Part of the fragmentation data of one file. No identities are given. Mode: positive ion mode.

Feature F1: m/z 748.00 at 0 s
mass_to_charge = { 731.1788, 730.1451, 704.1315, 619.1270, 488.1171, 244.0644 };
RelativeIntensity = { 4, 100, 16, 23, 37, 10 };

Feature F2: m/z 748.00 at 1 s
mass_to_charge = { 731.1765, 730.1426, 704.1292, 619.1241, 488.1160, 244.0640 };
RelativeIntensity = { 4, 100, 16, 23, 37, 10 };

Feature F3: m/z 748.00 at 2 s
mass_to_charge = { 730.1444, 704.1299, 619.1248, 488.1170, 244.0643 };
RelativeIntensity = { 100, 16, 23, 37, 10 };

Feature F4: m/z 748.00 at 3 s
mass_to_charge = { 730.1405, 704.1263, 619.1178, 488.1138, 244.0613 };
RelativeIntensity = { 100, 16, 23, 37, 10 };

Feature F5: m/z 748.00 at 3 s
mass_to_charge = { 730.1379, 704.1229, 619.1163, 488.1120, 244.0597 };
RelativeIntensity = { 100, 16, 23, 37, 10 };

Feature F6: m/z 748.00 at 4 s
mass_to_charge = { 730.1349, 704.1207, 619.1116, 488.1099, 244.0582 };
RelativeIntensity = { 100, 16, 23, 37, 10 };

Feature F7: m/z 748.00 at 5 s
mass_to_charge = { 730.1326, 704.1179, 619.1096, 488.1079, 244.0561 };
RelativeIntensity = { 100, 16, 23, 37, 10 };

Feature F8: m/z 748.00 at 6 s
mass_to_charge = { 730.1298, 704.1163, 619.1085, 488.1051, 244.0545 };
RelativeIntensity = { 100, 16, 23, 37, 10 };

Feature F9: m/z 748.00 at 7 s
mass_to_charge = { 730.1293, 704.1160, 619.1107, 488.1045, 244.0544 };
RelativeIntensity = { 100, 16, 23, 37, 10 };

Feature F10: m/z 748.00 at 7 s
mass_to_charge = { 730.1316, 704.1183, 619.1110, 488.1077, 244.0564 };
RelativeIntensity = { 100, 16, 23, 37, 10 };

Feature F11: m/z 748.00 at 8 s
mass_to_charge = { 730.1305, 704.1172, 619.1107, 488.1075, 244.0564 };
RelativeIntensity = { 100, 16, 23, 37, 10 };

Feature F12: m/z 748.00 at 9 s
mass_to_charge = { 730.1315, 704.1190, 619.1119, 488.1075, 244.0574 };
RelativeIntensity = { 100, 16, 23, 37, 10 };

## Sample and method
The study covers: Serratia, Stenotrophomonas, Pantoea, Xenorhabdus
Instrument: LTQ Velos
Study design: Bacteria isolated from the guts of cycad-feeding insects were screened for siderophores, including desferrioxamines, by GNPS molecular networking. Cultures were grown with and without ferric iron and HPLC-pooled peaks were analysed. The study compares siderophore chemistry across the genera Serratia, Pantoea and Stenotrophomonas.
Preparation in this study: Bacterial isolates grown in culture with and without ferric iron, extracted, fractionated by HPLC, pooled peaks analysed by LC-MS/MS on LTQ Velos.
Sample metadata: material: bacterial culture extract
Project: Desferrioxamine from 9 bacteria in insects that feed from cycads
MassIVE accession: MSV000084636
